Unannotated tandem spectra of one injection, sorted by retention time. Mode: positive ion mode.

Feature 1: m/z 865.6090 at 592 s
strong (>30%): 158.9625 226.9517 286.9846 430.9194 583.2495 584.2537 621.3991 728.7828 767.3647 795.3953 861.6670
medium (5-30%): 242.9917 294.9454 301.2081 451.0668 566.8829 683.2963 749.3502

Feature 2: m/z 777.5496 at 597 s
strong (>30%): 123.0448 184.1017 226.9554 244.9425 253.9594 295.1779 302.9588 376.9425 401.3291 442.8757 479.3272 491.7892 522.3060 550.4759 725.5689 742.6823 773.8641 774.3812

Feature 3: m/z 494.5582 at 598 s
strong (>30%): 188.9638 220.9293 226.9510 226.9896 288.9234 316.7736 356.9164 362.9255 367.1534 478.7825 487.2935
medium (5-30%): 133.1005 176.9814 186.1268 229.1715 248.0604 290.0445 358.1581

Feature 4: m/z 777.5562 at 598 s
strong (>30%): 119.0861 158.9650 184.0802 226.9527 434.0168 441.3106 476.5731 485.2223 502.9326 507.2618 523.3795 550.4800 551.4855 645.7618 746.4666 773.6224 774.8823 775.4974

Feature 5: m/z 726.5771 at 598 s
strong (>30%): 474.3833 708.5781 709.5789
medium (5-30%): 226.9446 236.1530 252.8758 328.2376 362.9305 423.3662 452.3356 453.3519 475.2013 475.3777 670.2581 706.5640 709.6455 710.5810 724.5712

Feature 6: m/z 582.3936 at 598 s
strong (>30%): 158.9656 226.9547 243.1765 258.2841 301.7199 308.8932 313.2874 379.9076 540.3041 557.3102 561.3435 561.4991 568.0491 574.3222 579.9299 580.3085 580.4907 580.5242

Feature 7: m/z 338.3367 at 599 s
strong (>30%): 338.3414
medium (5-30%): 128.1065 142.1204 163.1471 184.1705 226.2179 303.3051 304.3029 321.3157 322.3169
weak (<5%): 97.1008 125.1017 149.1351 176.1537 179.1855 209.2188 283.2992 294.3304

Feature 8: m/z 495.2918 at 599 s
strong (>30%): 226.9502 271.3268
medium (5-30%): 158.9652 242.2823 242.9190 270.3168 288.9225 291.7823 318.7885 333.2535 355.1516 359.0625 362.9254 363.2110 426.2947 449.2300 452.0223 461.1218

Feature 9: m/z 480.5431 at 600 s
strong (>30%): 413.2690 480.5485
medium (5-30%): 88.9757 107.9662 140.9688 145.0955 256.2968 262.1458 273.2544 298.0601 389.6623 414.2703 415.2368 444.3110 456.7223 477.3127 478.0555 478.7215

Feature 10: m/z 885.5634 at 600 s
strong (>30%): 495.2970 496.3047
medium (5-30%): 171.0099 226.9525 377.0041 404.1442 410.4764 413.2644 414.2632 418.1453 494.2810 494.5629 495.5674 497.3152 513.3259 818.4387 821.5843 882.6213

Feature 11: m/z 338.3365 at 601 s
strong (>30%): 121.1033 247.2487 303.3034 304.3086 321.3133
medium (5-30%): 102.0852 109.1038 111.1195 114.0949 136.1158 137.1369 155.8492 156.1376 167.1358 193.2010 212.1990 282.2862 336.3268

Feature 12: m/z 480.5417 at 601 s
strong (>30%): 133.1051 231.1036 237.0986 238.1078 252.8664 270.3118 282.3054 332.8760 340.3826 340.4120 397.2769 413.2723 436.3708 463.2697 477.2338 477.3219

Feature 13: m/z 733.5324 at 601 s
strong (>30%): 733.5416
medium (5-30%): 226.9498 391.2780 393.2817 558.8617 586.5574
weak (<5%): 158.9660 223.9567 342.1693 373.2694 402.2903 430.9117 495.5726 536.9882 728.5950 730.4269 730.5453 731.4706

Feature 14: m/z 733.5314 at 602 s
strong (>30%): 733.5414
medium (5-30%): 147.0001 197.1168 207.0197 226.9513 309.1727 392.2820 430.9176 433.3203 494.6038 495.5956 522.5950 550.7429 566.8825 599.3543 669.8661 729.4003 731.6539

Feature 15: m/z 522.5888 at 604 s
strong (>30%): 522.5961
weak (<5%): 153.0448 156.1749 182.9155 225.1585 252.8824 260.1039 270.3146 271.3171 274.1664 320.8673 340.8711 391.2905 480.4038 507.3157 515.9897 519.3265 520.5695

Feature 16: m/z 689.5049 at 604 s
strong (>30%): 689.5138
medium (5-30%): 226.9484 686.7781 687.5168
weak (<5%): 178.0128 180.0631 297.2397 352.1504 377.2477 439.8529 450.3613 482.7576 533.3467 577.3881 602.4622 646.4614 675.9270 685.5531

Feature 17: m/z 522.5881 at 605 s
strong (>30%): 522.5959
weak (<5%): 181.9962 184.8886 270.3177 285.2386 288.9205 301.1914 306.8958 320.8622 331.1790 361.3741 371.1655 389.4190 447.9363 465.5297 468.2085 519.5760 520.5781

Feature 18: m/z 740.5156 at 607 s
strong (>30%): 564.4954 565.5015
medium (5-30%): 145.1004 226.9521 252.8980 352.9275 474.3787 475.3850 566.4985 606.5089 608.8813 633.7374 640.4680 702.8817 725.5735 726.5666 737.4942 737.6172

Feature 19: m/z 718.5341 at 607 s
strong (>30%): 266.2828 284.2947 524.5005 525.5049 542.5125 543.5140 718.5439
medium (5-30%): 252.8727 254.2810 258.2453 267.2884 285.2975 506.4932 507.4941 526.5109 544.5183 700.5323 701.5378

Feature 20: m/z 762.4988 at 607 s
strong (>30%): 160.9827 188.0021 202.9939 221.0033 224.2346 236.1496 252.2370 313.2616 362.9298 445.4086 474.3688 494.5747 522.2966 579.2975 671.2684 742.5676 743.5717 760.5652

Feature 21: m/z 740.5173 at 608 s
strong (>30%): 740.5280
medium (5-30%): 564.4963 565.4950
weak (<5%): 149.0558 226.9542 236.1566 430.9110 472.8983 474.3787 528.3907 546.4847 567.5049 669.4031 669.9592 674.4841 708.5739 736.5231 738.5836

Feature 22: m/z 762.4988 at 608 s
strong (>30%): 762.5095
medium (5-30%): 129.9942 150.0926 184.0754 364.9387 367.2575 394.1732 471.3008 485.3845 586.4751 638.4675 677.5461 725.5523 744.4967 745.5029 758.5219 759.7753 760.5660

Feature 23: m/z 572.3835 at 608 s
strong (>30%): 572.3900
medium (5-30%): 147.1161 179.1110 220.1374 248.1391 266.2796 288.2375 349.1691 437.1483 439.2603 460.2809 479.2485 512.3691 513.3744 539.4210 569.3221 570.3226 570.3865

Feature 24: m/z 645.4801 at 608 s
strong (>30%): 645.4885
medium (5-30%): 111.0817 130.0668 158.9700 201.1127 226.9518 250.1868 282.2819 430.9006 447.3215 466.2167 507.1368 578.7515 583.2460 586.7933 642.4263 642.9226 643.4377

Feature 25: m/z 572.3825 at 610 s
strong (>30%): 185.1376 193.1251 202.1200 230.1120 231.1940 243.1823 248.1238 273.2015 317.1700 336.9214 376.0036 400.2463 401.2486 439.1543 460.2680 488.8756 530.8534 570.3505

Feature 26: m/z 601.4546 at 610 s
strong (>30%): 146.1183 226.9543 228.9603 332.9735 347.2934 364.9066 378.2566 430.9207 431.9252 465.2171 468.7634 475.2050 570.8691 598.3871 598.5163 598.9302 599.4655 599.5439

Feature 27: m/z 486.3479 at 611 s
strong (>30%): 116.0525 134.0228 172.1156 177.1643 199.2125 226.2528 289.1846 295.0242 309.2817 347.9026 352.3089 374.2292 387.2741 447.4439 450.2476 470.2520 484.2719 484.4893

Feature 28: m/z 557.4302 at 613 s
strong (>30%): 557.4374
medium (5-30%): 216.9208 226.9530 284.2953 297.2435 352.1920 352.8064 420.8729 524.3459 553.8933 554.3725 554.5920 555.3779
weak (<5%): 227.1879 421.3629 440.1207 487.3734 500.3929

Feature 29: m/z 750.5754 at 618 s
strong (>30%): 209.2044 456.3661 474.3804 496.3619 709.3756 710.3954 734.5917 735.5915 747.8393 748.5667
medium (5-30%): 140.0324 145.0548 204.0016 237.1638 277.1498 343.0089 673.5335 747.5054

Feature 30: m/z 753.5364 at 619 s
strong (>30%): 226.9514 474.3797 496.3553 734.5932 735.5921 736.5988
medium (5-30%): 158.9649 261.2345 362.9214 401.2894 456.3658 495.8302 496.5674 497.3587 709.3690 750.5775 751.5496 751.5989

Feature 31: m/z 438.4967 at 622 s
strong (>30%): 95.1226 97.1048 288.9136 320.8704 371.1673 381.2819 406.2220
medium (5-30%): 125.1373 195.1188 198.1492 203.1753 274.1795 331.0014 337.1154 339.0584 385.7636 395.2525 435.9093

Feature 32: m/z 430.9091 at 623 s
strong (>30%): 226.9512
medium (5-30%): 158.9628 227.9540 252.8786 343.7499 396.7531 428.2242 429.3148
weak (<5%): 95.9668 139.9852 159.9676 229.9612 285.0434 294.9362 313.2978 338.8676 386.2755 386.7685

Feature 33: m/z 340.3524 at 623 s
strong (>30%): 340.3571
medium (5-30%): 174.9908 226.9466 234.2359 244.8830 301.1358 303.3049 311.1458 338.3430

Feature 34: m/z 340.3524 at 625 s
strong (>30%): 340.3571
medium (5-30%): 338.3421
weak (<5%): 83.8720 125.0971 131.0694 141.1341 154.9163 158.1555 160.1337 168.9833 196.1373 209.1927 212.0808 224.2364 225.0507 263.1291 301.8786 321.3210

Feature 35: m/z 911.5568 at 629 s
strong (>30%): 911.5691
medium (5-30%): 226.9507 242.9284 279.0781 291.2557 430.9158 494.5587 495.5788 496.5356 497.3120 559.5204 577.2255 623.4099 657.3430 658.3477 864.0729 908.5199 909.7319

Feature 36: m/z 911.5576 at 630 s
strong (>30%): 911.5704
medium (5-30%): 158.9657 226.9492 372.1669 405.1430 408.9393 494.5639 495.5740 496.3407 522.6030 621.2407 639.4011 657.3450 658.3520 659.3519 750.5156 773.5506 799.4955

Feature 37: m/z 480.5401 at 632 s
strong (>30%): 209.0379 226.9528 256.2576 277.7702 292.7251 322.3520 371.1621 385.2602 405.2739 409.4792 435.3825 441.2964 477.2561
medium (5-30%): 67.0784 312.3165 381.2670 477.2170 477.4909

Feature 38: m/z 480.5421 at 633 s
strong (>30%): 120.0677 158.9629 185.1322 226.9535 228.2342 256.2602 256.3013 279.9736 301.1747 411.1522 413.2612 430.3524 441.3019 442.2872 446.0943 459.9143 463.3733 477.2390

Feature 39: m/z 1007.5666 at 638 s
strong (>30%): 939.5916 940.6001 941.5975
medium (5-30%): 83.9469 226.9489 255.1499 259.1579 345.1314 369.9358 375.2520 416.9987 430.9075 494.5714 789.4885 893.8480 938.2339 1004.8350 1007.5748

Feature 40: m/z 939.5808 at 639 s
strong (>30%): 226.9544 430.9152 498.9023 522.5947
medium (5-30%): 158.9689 261.2253 362.9279 523.6035 663.4188 678.3818 682.6959 702.8648 838.8270 875.2587 915.2628 935.5970 935.9927 937.6472

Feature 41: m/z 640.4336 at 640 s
strong (>30%): 200.9803 214.1516 226.9510 233.1746 284.2852 311.2921 542.6512 571.3508 629.9614 637.9675 638.4749 638.6766 638.7978
medium (5-30%): 234.0780 272.1933 509.1267 629.4470 634.9640

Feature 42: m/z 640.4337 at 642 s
strong (>30%): 150.1292 158.9601 163.9691 218.9226 226.9500 301.2078 498.3376 504.4824 540.6605 542.5222 575.1237 608.3868 632.8309 637.9705 638.4712
medium (5-30%): 115.1162 228.9667 506.1823

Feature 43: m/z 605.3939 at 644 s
strong (>30%): 605.4019
medium (5-30%): 163.0711 174.1708 208.0578 225.0750 247.9605 264.9276 296.0472 324.1443 390.2798 398.9012 431.9718 467.3309 487.2458 545.3694 602.4731 602.5283 603.4096

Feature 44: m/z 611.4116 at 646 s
strong (>30%): 214.1525 218.1372 226.9515 236.2373 243.1828 243.9469 336.9209 356.3416 472.8936 540.9013 557.7521 577.8474 587.8788 592.5669 607.4695 607.5298 608.3963 609.3297

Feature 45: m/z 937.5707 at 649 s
strong (>30%): 226.9498 430.9151 522.5975 634.8737 659.3569 660.3608 681.3466
medium (5-30%): 294.9385 361.2371 363.9464 498.9047 523.6070 702.8640 770.8253 775.5049 776.5440 906.9889 934.7606

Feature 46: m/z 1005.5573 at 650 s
strong (>30%): 937.5826 938.5876
medium (5-30%): 158.9618 226.9514 365.9308 418.1811 430.9153 446.1933 494.5728 498.8936 508.6062 522.5923 562.7388 634.8686 654.8644 659.3634 807.4921 939.5839

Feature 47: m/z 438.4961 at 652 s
strong (>30%): 146.9714 162.9058 186.2111 203.1017 214.2516 215.9911 242.9967 243.9376 260.2741 281.1331 304.9711 371.1645 372.1612 373.1602

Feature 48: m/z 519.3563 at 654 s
strong (>30%): 203.9108 270.3191 294.9251 295.1302 312.9355 313.0940 343.1382 371.1810 407.2370 430.0381 439.5110 477.9298 498.9467 502.5046 504.4336 516.5127 517.3738 517.5185

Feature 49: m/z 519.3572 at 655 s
strong (>30%): 519.3646
medium (5-30%): 516.5122
weak (<5%): 88.9606 158.9624 200.8587 215.2632 226.9500 255.1243 267.1572 270.3145 279.1609 295.1058 362.9226 378.9112 478.1859 517.3655 517.3987 517.5120

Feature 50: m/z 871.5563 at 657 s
strong (>30%): 226.9509 362.9249 430.9158 533.2543 592.2660 593.2749 594.2801
medium (5-30%): 198.9754 447.3389 494.5631 498.9005 534.2534 566.8900 567.8995 595.2807 715.3779 869.7205 869.7756

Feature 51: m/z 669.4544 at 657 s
strong (>30%): 226.9512 276.9349 362.9350 430.9214 461.0199 530.8318 659.4681 667.4838
medium (5-30%): 122.0975 158.9677 177.1141 192.1230 343.9388 439.1608 494.5870 537.1501 640.4335 665.9280

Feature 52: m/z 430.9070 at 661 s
strong (>30%): 226.9519
medium (5-30%): 158.9658 160.9683 183.1199 184.8907 200.1148 228.9529 252.8711 294.9348 308.2042 311.2915 362.9270 363.9226 390.1022 428.2298 428.3652 429.3216

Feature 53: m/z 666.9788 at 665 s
strong (>30%): 139.1225 226.9517 362.9295 430.9178 498.9084 568.4903 664.4225 664.4777 664.5839 665.4366
medium (5-30%): 82.0235 158.9600 256.2636 340.3568 461.1646 610.6664 663.7457 665.2814

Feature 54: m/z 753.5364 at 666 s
strong (>30%): 226.9505 474.3840 497.3076 498.3126
medium (5-30%): 145.0477 200.9548 208.2156 239.2423 243.1146 284.9128 427.3322 498.3703 709.3755 710.0913 710.3849 711.3785 712.3881 751.5175

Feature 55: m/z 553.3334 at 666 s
strong (>30%): 497.2790 498.2820
medium (5-30%): 158.9676 216.9283 226.9490 232.1122 316.3064 380.2958 441.2229 492.5508 499.2880 511.3804 515.2985 543.3802 550.6295 551.3565 551.5834 551.6315

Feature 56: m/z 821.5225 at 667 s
strong (>30%): 753.5467 754.5527
medium (5-30%): 198.9738 226.9500 281.0642 343.2747 362.9156 430.9098 457.9782 497.3065 538.1651 646.7539 754.6296 755.5541 775.5355 814.6751 818.7060 819.6055

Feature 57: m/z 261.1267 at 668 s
strong (>30%): 261.1306
medium (5-30%): 61.0419 107.1408 154.9637 178.0767 178.9913 179.8390 190.9854 205.0861 234.1206 259.0864 259.1581 259.2222 259.3119
weak (<5%): 143.8519 219.1062

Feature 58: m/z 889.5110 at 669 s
strong (>30%): 539.2374 753.5463 754.5515
medium (5-30%): 226.9497 248.1296 250.2185 313.2771 430.9092 497.3156 498.3104 522.5950 539.1072 540.2393 755.5543 843.4125 871.4949 885.6143 887.5637

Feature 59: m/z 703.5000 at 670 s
strong (>30%): 158.9661 226.9508 591.3832 703.5090
medium (5-30%): 221.0917 362.9281 430.9156 471.3519 479.2666 494.5624 494.5967 498.9066 566.8867 592.3904 669.9677 699.9836 700.4722 701.3968

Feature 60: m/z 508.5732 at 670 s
strong (>30%): 508.5806
medium (5-30%): 146.1159 177.0580 208.0946 256.2926 371.1595 373.2303 375.3092 440.1503 453.7878 469.3275 471.3130 477.1981 490.5445 500.7964 505.2730 505.7249 506.5685

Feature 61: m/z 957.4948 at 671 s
strong (>30%): 753.5464 754.5561
medium (5-30%): 226.9521 270.9726 378.9031 379.9342 497.3026 499.3057 537.2944 755.5587 776.5167 830.7923 887.5658 888.5754 889.5858 911.4965 912.5049 945.1452

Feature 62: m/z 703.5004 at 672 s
strong (>30%): 430.9117 703.5098
medium (5-30%): 146.1140 226.9506 294.9380 362.9262 498.9001 566.8882 591.3892 669.4648 669.9692 700.4874 700.5950 701.3909 701.4628 701.5565
weak (<5%): 158.9637 701.5149

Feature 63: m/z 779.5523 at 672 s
strong (>30%): 497.3089 779.5619
medium (5-30%): 123.1194 149.1283 158.9596 165.9162 221.2276 494.5659 498.3143 507.1379 523.2506 523.3174 524.3254 555.2158 661.5675 693.0432 775.8767 777.4688

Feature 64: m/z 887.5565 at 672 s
strong (>30%): 753.5444 754.5551 887.5658
medium (5-30%): 112.1221 132.0553 226.9507 362.9257 373.1799 544.3252 592.8135 631.3305 659.3654 660.3601 752.5446 755.5552 824.6031 884.6200 885.6231

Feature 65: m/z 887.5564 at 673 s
strong (>30%): 753.5481 754.5497 887.5658
medium (5-30%): 226.9541 362.9251 412.1361 497.3093 539.2433 631.3193 632.3347 755.5551 883.7388 884.6205 884.7781 885.6229
weak (<5%): 158.9674 494.5630 754.2379

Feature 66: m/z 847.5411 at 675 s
strong (>30%): 779.5655 780.5723 845.6113
medium (5-30%): 226.9566 279.0868 299.0711 335.0288 362.9359 455.3371 497.3057 523.3227 777.5128 781.5563 783.4268 801.5546 842.6862 843.6882 844.5854

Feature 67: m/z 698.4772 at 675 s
strong (>30%): 158.9652 226.9530 566.8884 591.3842
medium (5-30%): 124.8837 182.0526 272.0256 319.2115 359.2663 383.2079 430.9113 439.2838 615.9100 634.8876 657.9045 670.5158 695.5623 696.0397

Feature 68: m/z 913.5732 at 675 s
strong (>30%): 779.5654 913.5859
medium (5-30%): 158.9645 216.9250 226.9514 386.0373 494.5602 497.3083 631.3271 632.3526 659.3652 686.4078 753.5679 780.5735 781.5710 813.5943 909.6452 910.6585

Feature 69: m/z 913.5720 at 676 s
strong (>30%): 779.5681 913.5843
medium (5-30%): 226.9551 494.5547 631.3193 657.3478 658.3564 659.3715 752.5350 780.5696 781.5621 909.6523 911.5912
weak (<5%): 158.9615 195.9339 497.3049 910.5254 910.6304

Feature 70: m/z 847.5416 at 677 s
strong (>30%): 779.5626 780.5632 845.6051
medium (5-30%): 198.9707 226.9500 279.0865 497.3140 523.3209 781.5740 782.4694 782.5731 782.9648 783.4280 784.4208 843.6923 844.0909 844.6021 845.0894

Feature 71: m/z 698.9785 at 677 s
strong (>30%): 226.9509 591.3815 698.9866
medium (5-30%): 158.9637 227.9588 263.1162 270.1315 311.2891 362.9314 430.9097 439.2683 444.1826 496.3444 498.8910 566.8928 654.3153 669.4866 697.3311

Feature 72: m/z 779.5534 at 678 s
strong (>30%): 779.5648
medium (5-30%): 497.3099
weak (<5%): 158.9598 226.9507 239.2347 243.0795 313.2717 475.3377 494.5621 498.3155 499.3050 523.3195 524.3256 555.2164 775.4678 776.5992 776.8839 777.5599

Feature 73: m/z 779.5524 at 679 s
strong (>30%): 313.2731 497.3089 498.3092 523.3210 524.3239 555.2164
medium (5-30%): 194.9999 226.9517 239.2404 301.1460 339.2879 410.8684 501.3533 603.4678 776.4496 777.5486 777.5941 777.6171

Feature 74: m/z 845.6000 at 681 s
strong (>30%): 279.0863 779.5640 780.5687
medium (5-30%): 226.9522 297.0991 430.9127 497.3113 523.3293 711.1161 781.4664 781.5761 783.4277 801.5406 841.6922 842.6978 843.5902 843.7072 844.0806

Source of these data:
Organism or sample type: Cyanobacteria
Mass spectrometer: maXis
Preparation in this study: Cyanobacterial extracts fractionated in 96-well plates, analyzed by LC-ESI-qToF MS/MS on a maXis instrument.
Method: LC-ESI-qToF MS/MS, maXis
Dataset: Cyanobacteria
